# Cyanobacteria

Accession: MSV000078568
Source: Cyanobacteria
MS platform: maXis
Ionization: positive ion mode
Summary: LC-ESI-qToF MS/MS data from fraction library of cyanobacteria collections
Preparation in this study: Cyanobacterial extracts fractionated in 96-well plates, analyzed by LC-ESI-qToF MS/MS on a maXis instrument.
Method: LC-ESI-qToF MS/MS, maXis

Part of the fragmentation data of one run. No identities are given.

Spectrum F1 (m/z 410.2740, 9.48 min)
m/z & Intensität \\
113.8691 & 5 \\
113.9838 & 5 \\
223.1500 & 5 \\
241.1995 & 5 \\
252.8792 & 7 \\
301.9130 & 6 \\
304.2379 & 4 \\
339.2567 & 7 \\
352.1523 & 5 \\
367.3415 & 5 \\
370.2079 & 5 \\
393.3551 & 5 \\
408.3046 & 5 \\
408.3328 & 8 \\
410.2700 & 100 \\

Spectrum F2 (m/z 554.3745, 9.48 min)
m/z & Intensität \\
98.0972 & 8 \\
213.2288 & 10 \\
225.0807 & 10 \\
226.9448 & 10 \\
297.2179 & 8 \\
311.1993 & 10 \\
320.2237 & 7 \\
356.7498 & 8 \\
372.3517 & 10 \\
397.2488 & 11 \\
397.6733 & 10 \\
407.0910 & 8 \\
424.2910 & 8 \\
445.3329 & 9 \\
467.3216 & 9 \\
476.0051 & 9 \\
534.5016 & 11 \\
544.4476 & 8 \\
551.3488 & 16 \\
551.8333 & 14 \\
552.3637 & 7 \\
554.3713 & 100 \\

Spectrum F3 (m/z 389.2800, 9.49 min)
m/z & Intensität \\
106.9499 & 29 \\
122.9768 & 33 \\
138.0941 & 32 \\
144.8689 & 33 \\
156.1366 & 61 \\
157.1429 & 30 \\
162.1097 & 39 \\
170.9882 & 33 \\
184.0672 & 29 \\
236.1539 & 40 \\
247.8689 & 30 \\
302.9513 & 33 \\
308.1663 & 31 \\
316.2260 & 33 \\
319.6963 & 47 \\
320.2023 & 34 \\
341.1913 & 33 \\
371.2255 & 36 \\
381.7618 & 63 \\
382.2403 & 36 \\
387.1986 & 33 \\
387.2823 & 100 \\

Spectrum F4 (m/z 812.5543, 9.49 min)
m/z & Intensität \\
131.0825 & 11 \\
184.0739 & 100 \\
185.0776 & 19 \\
187.0602 & 10 \\
201.1720 & 10 \\
203.1755 & 10 \\
226.9508 & 13 \\
236.1606 & 10 \\
241.2119 & 10 \\
277.2525 & 11 \\
436.2505 & 9 \\
555.3075 & 9 \\
713.4095 & 10 \\
715.5535 & 10 \\
774.9537 & 10 \\
794.5301 & 12 \\
808.4960 & 11 \\
809.5329 & 14 \\
810.5165 & 15 \\
810.5732 & 11 \\
810.6481 & 20 \\
812.5457 & 31 \\

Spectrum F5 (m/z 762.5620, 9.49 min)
m/z & Intensität \\
184.0731 & 100 \\
260.1482 & 22 \\
330.2256 & 26 \\
332.1703 & 37 \\
375.4072 & 17 \\
428.3326 & 35 \\
500.3575 & 24 \\
531.3710 & 17 \\
556.3865 & 83 \\
557.3849 & 24 \\
596.4371 & 18 \\
597.4218 & 17 \\
598.4261 & 83 \\
638.4662 & 24 \\
678.5092 & 22 \\
705.4810 & 17 \\
732.5745 & 24 \\
758.5754 & 20 \\
759.6273 & 28 \\
760.4869 & 16 \\
760.6178 & 20 \\
762.5550 & 55 \\

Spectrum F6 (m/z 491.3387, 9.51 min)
m/z & Intensität \\
169.0439 & 9 \\
170.1169 & 11 \\
206.9253 & 11 \\
271.3154 & 13 \\
287.9778 & 13 \\
314.8074 & 11 \\
347.1124 & 12 \\
355.1829 & 11 \\
355.6894 & 10 \\
356.9103 & 10 \\
357.3090 & 10 \\
363.1905 & 10 \\
363.7900 & 10 \\
419.2256 & 11 \\
425.2823 & 9 \\
448.3622 & 10 \\
455.7758 & 9 \\
457.7580 & 10 \\
488.4134 & 11 \\
489.2580 & 17 \\
489.3286 & 12 \\
491.3371 & 100 \\

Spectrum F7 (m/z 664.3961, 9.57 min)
m/z & Intensität \\
91.0530 & 45 \\
131.0845 & 37 \\
141.0587 & 44 \\
171.1023 & 46 \\
181.1039 & 76 \\
184.0706 & 40 \\
205.1286 & 45 \\
211.1496 & 39 \\
287.1646 & 37 \\
329.2486 & 41 \\
413.2894 & 51 \\
433.2614 & 37 \\
464.2922 & 47 \\
485.3679 & 39 \\
531.7916 & 38 \\
627.4200 & 38 \\
628.4374 & 45 \\
653.8500 & 38 \\
661.4431 & 58 \\
661.5165 & 77 \\
662.4048 & 100 \\
662.4473 & 45 \\

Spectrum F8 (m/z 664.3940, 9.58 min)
m/z & Intensität \\
145.0602 & 11 \\
177.1370 & 9 \\
183.1147 & 10 \\
230.1696 & 9 \\
295.1518 & 9 \\
295.1859 & 9 \\
315.1891 & 12 \\
344.7694 & 9 \\
421.2412 & 11 \\
433.2528 & 10 \\
462.9936 & 10 \\
465.2875 & 10 \\
498.9088 & 9 \\
537.3550 & 9 \\
559.8223 & 12 \\
592.3255 & 10 \\
660.9080 & 10 \\
661.4135 & 10 \\
661.8384 & 9 \\
661.8993 & 27 \\
662.4100 & 27 \\
664.3842 & 100 \\

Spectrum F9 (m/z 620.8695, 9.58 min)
m/z & Intensität \\
103.0707 & 12 \\
221.1412 & 14 \\
229.0478 & 11 \\
269.1628 & 11 \\
298.6875 & 13 \\
309.1585 & 11 \\
318.2848 & 13 \\
341.3743 & 12 \\
360.2005 & 13 \\
399.2455 & 13 \\
427.2097 & 15 \\
463.2506 & 11 \\
550.7802 & 11 \\
552.3928 & 11 \\
555.3389 & 11 \\
617.3765 & 16 \\
617.8821 & 18 \\
617.9287 & 19 \\
618.4087 & 18 \\
618.4472 & 16 \\
618.5474 & 18 \\
620.8623 & 100 \\

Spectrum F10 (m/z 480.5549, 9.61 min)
m/z & Intensität \\
144.0815 & 73 \\
207.0286 & 41 \\
223.0723 & 46 \\
256.2924 & 41 \\
298.1617 & 48 \\
337.2173 & 54 \\
353.4001 & 49 \\
379.1524 & 38 \\
379.9744 & 45 \\
401.2725 & 88 \\
414.2126 & 39 \\
432.3095 & 49 \\
440.1492 & 61 \\
441.2815 & 46 \\
448.7420 & 41 \\
459.3866 & 38 \\
477.3195 & 100 \\
477.3362 & 82 \\
477.7731 & 53 \\
478.2863 & 41 \\
478.3204 & 42 \\
478.3767 & 33 \\

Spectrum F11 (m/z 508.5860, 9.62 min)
m/z & Intensität \\
142.0557 & 10 \\
166.0891 & 11 \\
211.0904 & 12 \\
212.0095 & 11 \\
229.0660 & 9 \\
239.9149 & 9 \\
246.1949 & 9 \\
256.2064 & 9 \\
270.3121 & 12 \\
349.3114 & 10 \\
363.2137 & 11 \\
389.2834 & 13 \\
405.1370 & 13 \\
405.3333 & 11 \\
422.2102 & 9 \\
423.2700 & 10 \\
461.3595 & 9 \\
481.5085 & 11 \\
490.7762 & 11 \\
497.3855 & 9 \\
505.1924 & 9 \\
508.5801 & 100 \\

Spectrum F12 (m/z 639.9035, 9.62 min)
m/z & Intensität \\
161.0974 & 38 \\
179.0841 & 32 \\
229.1925 & 29 \\
305.2135 & 34 \\
315.1292 & 31 \\
342.2061 & 34 \\
363.7146 & 34 \\
364.9378 & 31 \\
375.1983 & 42 \\
397.2004 & 32 \\
419.8212 & 36 \\
482.1857 & 32 \\
502.2666 & 43 \\
506.8668 & 30 \\
548.8205 & 41 \\
549.2822 & 29 \\
568.1127 & 28 \\
605.4228 & 34 \\
605.9171 & 31 \\
613.8499 & 30 \\
636.4407 & 37 \\
639.9002 & 100 \\
